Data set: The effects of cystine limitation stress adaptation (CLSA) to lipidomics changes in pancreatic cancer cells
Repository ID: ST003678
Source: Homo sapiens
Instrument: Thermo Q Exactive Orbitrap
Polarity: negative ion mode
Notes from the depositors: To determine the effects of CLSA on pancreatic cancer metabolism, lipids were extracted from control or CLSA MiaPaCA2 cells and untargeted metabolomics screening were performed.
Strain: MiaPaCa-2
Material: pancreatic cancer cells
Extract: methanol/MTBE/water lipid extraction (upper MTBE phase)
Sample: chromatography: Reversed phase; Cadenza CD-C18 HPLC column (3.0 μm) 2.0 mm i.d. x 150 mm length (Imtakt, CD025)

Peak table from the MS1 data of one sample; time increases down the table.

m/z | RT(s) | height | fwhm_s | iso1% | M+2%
513.3436 | 196 | 1.2e5 | 24 | - | -
339.2179 | 196 | 1.1e5 | 23 | - | -
283.2282 | 198 | 1.6e5 | 40 | - | -
313.1449 | 198 | 1.3e5 | 13 | - | -
392.1565 | 198 | 1.1e5 | 14 | - | -
441.2530 | 198 | 9.8e4 | 16 | - | -
450.2632 | 201 | 5.4e5 | 24 | 21 | -
552.2725 | 201 | 2.6e5 | 15 | - | -
541.2655 | 201 | 2.3e5 | 17 | - | -
852.9885 | 201 | 1.1e5 | 14 | - | -
319.1039 | 201 | 1.1e5 | 37 | - | -
381.3127 | 203 | 3.6e5 | 15 | 15 | -
263.1137 | 203 | 1.8e5 | 32 | - | -
568.2674 | 206 | 4.2e5 | 18 | 36 | -
316.9482 | 206 | 2.4e5 | 13 | - | -
401.1073 | 206 | 1.7e5 | 32 | - | -
431.1554 | 206 | 1.3e5 | 37 | - | -
365.2316 | 206 | 7.3e4 | 29 | - | -
517.2291 | 206 | 6.7e4 | 60 | - | -
225.1139 | 206 | 5.7e4 | 45 | - | -
564.3324 | 209 | 4.9e5 | 26 | 30 | -
431.3286 | 209 | 3.1e5 | 12 | - | -
614.3495 | 209 | 2.6e5 | 21 | - | -
453.2632 | 209 | 2.1e5 | 21 | - | -
478.2943 | 209 | 2.0e5 | 11 | - | -
636.2558 | 209 | 1.7e5 | 19 | - | -
199.0619 | 209 | 1.7e5 | 13 | - | -
491.2139 | 209 | 1.4e5 | 20 | - | -
206.9734 | 209 | 1.3e5 | 15 | - | -
549.2552 | 209 | 1.3e5 | 20 | - | -
503.2133 | 209 | 1.2e5 | 21 | - | -
327.1454 | 209 | 6.2e4 | 22 | - | -
421.2238 | 211 | 3.6e5 | 15 | - | -
409.2368 | 211 | 1.6e5 | 13 | - | -
363.2158 | 211 | 1.3e5 | 15 | - | -
521.2243 | 211 | 1.0e5 | 21 | - | -
360.2398 | 214 | 3.5e5 | 30 | - | -
343.2495 | 214 | 3.1e5 | 26 | - | -
594.2826 | 214 | 1.9e5 | 23 | - | -
403.2494 | 214 | 1.4e5 | 18 | - | -
423.2356 | 214 | 1.3e5 | 24 | - | -
539.3590 | 214 | 1.1e5 | 21 | - | -
476.8768 | 214 | 1.1e5 | 26 | - | -
346.1594 | 214 | 5.7e4 | 75 | - | -
476.2788 | 216 | 4.4e5 | 23 | 31 | -
528.2734 | 216 | 3.4e5 | 13 | - | -
358.2241 | 216 | 2.7e5 | 15 | - | -
533.3295 | 216 | 1.7e5 | 31 | - | -
409.2219 | 216 | 1.4e5 | 13 | - | -
409.2968 | 216 | 1.1e5 | 10 | - | -
159.0308 | 216 | 1.0e5 | 41 | - | -
474.2326 | 216 | 5.6e4 | 15 | - | -
407.3287 | 219 | 5.4e5 | 13 | 27 | -
416.3756 | 219 | 1.4e5 | 13 | - | -
190.9293 | 222 | 6.2e5 | 11 | - | -
249.9783 | 222 | 4.3e5 | 11 | - | -
232.9317 | 222 | 4.0e5 | 13 | - | -
299.9193 | 222 | 3.6e5 | 18 | - | -
192.9295 | 222 | 2.8e5 | 23 | - | -
146.9396 | 222 | 2.1e5 | 13 | - | -
152.9795 | 222 | 1.9e5 | 228 | - | -
189.9324 | 222 | 1.8e5 | 13 | - | -
257.2125 | 222 | 1.4e5 | 19 | - | -
507.3332 | 222 | 1.0e5 | 13 | - | -
420.1519 | 222 | 8.0e4 | 20 | - | -
528.3003 | 224 | 1.3e5 | 21 | - | -
440.1518 | 224 | 1.0e5 | 31 | - | -
199.1347 | 224 | 9.8e4 | 10 | - | -
194.9250 | 224 | 9.0e4 | 15 | - | -
361.2430 | 224 | 8.3e4 | 19 | - | -
173.9270 | 224 | 8.2e4 | 10 | - | -
299.2595 | 227 | 6.3e5 | 23 | 26 | -
590.3478 | 227 | 1.7e5 | 20 | - | -
554.2906 | 227 | 1.2e5 | 13 | - | -
408.2528 | 227 | 1.2e5 | 10 | - | -
274.1015 | 227 | 9.4e4 | 13 | - | -
636.3911 | 227 | 6.8e4 | 17 | - | -
391.0018 | 227 | 6.6e4 | 13 | - | -
415.1229 | 227 | 5.8e4 | 15 | - | -
429.2866 | 229 | 1.6e5 | 20 | - | -
662.4060 | 229 | 1.3e5 | 18 | - | -
405.2878 | 229 | 7.1e4 | 13 | - | -
494.9702 | 229 | 6.2e4 | 15 | - | -
159.9765 | 232 | 2.8e5 | 25 | - | -
526.3146 | 232 | 1.5e5 | 21 | - | -
145.9245 | 232 | 1.3e5 | 13 | - | -
156.9819 | 232 | 1.2e5 | 18 | - | -
189.9219 | 232 | 1.0e5 | 13 | - | -
395.1554 | 232 | 8.2e4 | 26 | - | -
301.0117 | 232 | 6.6e4 | 22 | - | -
153.0567 | 232 | 6.5e4 | 160 | - | -
591.2677 | 232 | 6.3e4 | 20 | - | -
585.3659 | 232 | 6.3e4 | 15 | - | -
421.2600 | 234 | 6.9e4 | 20 | - | -
328.9040 | 234 | 6.6e4 | 22 | - | -
287.2229 | 234 | 6.3e4 | 18 | - | -
459.1492 | 234 | 5.8e4 | 51 | - | -
315.1817 | 234 | 5.7e4 | 40 | - | -
464.2791 | 237 | 6.7e4 | 19 | - | -
379.2162 | 237 | 6.4e4 | 14 | - | -
395.3284 | 237 | 6.0e4 | 13 | - | -
339.2005 | 240 | 5.1e5 | 34 | 26 | -
510.3206 | 240 | 4.2e5 | 16 | 29 | -
552.3310 | 240 | 8.0e4 | 37 | - | -
289.1661 | 240 | 7.1e4 | 40 | - | -
438.1984 | 240 | 6.0e4 | 16 | - | -
447.2127 | 242 | 1.4e5 | 27 | - | -
165.0201 | 242 | 1.2e5 | 21 | - | -
271.1916 | 242 | 1.1e5 | 21 | - | -
258.9161 | 242 | 1.0e5 | 21 | - | -
146.9396 | 242 | 9.8e4 | 14 | - | -
352.1254 | 242 | 9.7e4 | 37 | - | -
533.2603 | 242 | 9.4e4 | 48 | - | -
211.1346 | 242 | 8.8e4 | 32 | - | -
277.0930 | 242 | 8.3e4 | 35 | - | -
533.2235 | 242 | 8.0e4 | 86 | - | -
297.1346 | 242 | 7.5e4 | 36 | - | -
415.1613 | 242 | 7.4e4 | 68 | - | -
531.2447 | 242 | 7.2e4 | 13 | - | -
162.0206 | 242 | 7.0e4 | 59 | - | -
271.2280 | 244 | 4.5e5 | 19 | 22 | -
502.2944 | 244 | 4.1e5 | 21 | 28 | -
178.9583 | 244 | 3.7e5 | 209 | - | -
373.1512 | 244 | 2.0e5 | 27 | - | -
318.1281 | 244 | 1.8e5 | 24 | - | -
398.2134 | 244 | 1.8e5 | 16 | - | -
329.1246 | 244 | 1.8e5 | 32 | - | -
466.1933 | 244 | 1.7e5 | 13 | - | -
283.1190 | 244 | 1.6e5 | 27 | - | -
350.1098 | 244 | 1.5e5 | 31 | - | -
220.9686 | 244 | 1.5e5 | 18 | - | -
394.1359 | 244 | 1.5e5 | 16 | - | -
285.0982 | 244 | 1.5e5 | 25 | - | -
257.1397 | 244 | 1.5e5 | 27 | - | -
392.1564 | 244 | 1.4e5 | 37 | - | -
185.0463 | 244 | 1.4e5 | 129 | - | -
283.1917 | 244 | 1.3e5 | 27 | - | -
393.1773 | 244 | 1.3e5 | 22 | - | -
241.0722 | 244 | 1.2e5 | 37 | - | -
315.2182 | 244 | 1.2e5 | 22 | - | -
465.2347 | 244 | 1.0e5 | 29 | - | -
375.2029 | 244 | 1.0e5 | 22 | - | -
422.1672 | 244 | 1.0e5 | 35 | - | -
547.2392 | 244 | 1.0e5 | 29 | - | -
433.3445 | 244 | 9.9e4 | 11 | - | -
445.1718 | 244 | 9.6e4 | 22 | - | -
258.0385 | 244 | 9.5e4 | 37 | - | -
275.0775 | 244 | 9.3e4 | 19 | - | -
336.1303 | 244 | 8.8e4 | 19 | - | -
327.1453 | 244 | 8.8e4 | 22 | - | -
565.2520 | 244 | 8.6e4 | 24 | - | -
406.1358 | 244 | 8.6e4 | 16 | - | -
429.1769 | 244 | 8.3e4 | 24 | - | -
331.2050 | 244 | 8.1e4 | 36 | - | -
396.2165 | 247 | 6.1e5 | 16 | - | -
473.2830 | 247 | 5.6e5 | 14 | 34 | -
403.1615 | 247 | 2.9e5 | 19 | - | -
377.1459 | 247 | 2.7e5 | 27 | - | -
477.2349 | 247 | 2.5e5 | 19 | - | -
408.1516 | 247 | 2.5e5 | 22 | - | -
452.1779 | 247 | 2.3e5 | 27 | - | -
204.9738 | 247 | 2.2e5 | 22 | - | -
349.1509 | 247 | 2.1e5 | 30 | - | -
493.2299 | 247 | 2.0e5 | 30 | - | -
347.1716 | 247 | 2.0e5 | 47 | - | -
329.1612 | 247 | 1.9e5 | 25 | - | -
401.2081 | 247 | 1.9e5 | 19 | - | -
433.2088 | 247 | 1.8e5 | 40 | - | -
401.1822 | 247 | 1.8e5 | 16 | - | -
436.1828 | 247 | 1.8e5 | 19 | - | -
379.1616 | 247 | 1.7e5 | 22 | - | -
431.1931 | 247 | 1.6e5 | 22 | - | -
461.2398 | 247 | 1.5e5 | 19 | - | -
213.1503 | 247 | 1.5e5 | 19 | - | -
369.1972 | 247 | 1.5e5 | 16 | - | -
283.1474 | 247 | 1.5e5 | 14 | - | -
439.3072 | 247 | 1.4e5 | 21 | - | -
498.2199 | 247 | 1.4e5 | 14 | - | -
463.1825 | 247 | 1.4e5 | 13 | - | -
345.1195 | 247 | 1.4e5 | 22 | - | -
461.2036 | 247 | 1.3e5 | 29 | - | -
553.2500 | 247 | 1.3e5 | 14 | - | -
299.1503 | 247 | 1.3e5 | 14 | - | -
274.1015 | 247 | 1.3e5 | 19 | - | -
489.1978 | 247 | 1.3e5 | 14 | - | -
473.2030 | 247 | 1.3e5 | 16 | - | -
375.1301 | 247 | 1.3e5 | 14 | - | -
270.2157 | 247 | 1.3e5 | 31 | - | -
249.0983 | 247 | 1.2e5 | 16 | - | -
435.2240 | 247 | 1.2e5 | 16 | - | -
431.2294 | 247 | 1.2e5 | 19 | - | -
464.1779 | 247 | 1.1e5 | 21 | - | -
337.0296 | 247 | 1.1e5 | 25 | - | -
225.0774 | 247 | 1.1e5 | 25 | - | -
415.1979 | 247 | 1.1e5 | 16 | - | -
371.1716 | 247 | 1.0e5 | 35 | - | -
306.1279 | 247 | 1.0e5 | 24 | - | -
443.1925 | 247 | 1.0e5 | 8 | - | -
444.9736 | 247 | 7.9e4 | 37 | - | -
155.0360 | 247 | 7.1e4 | 40 | - | -
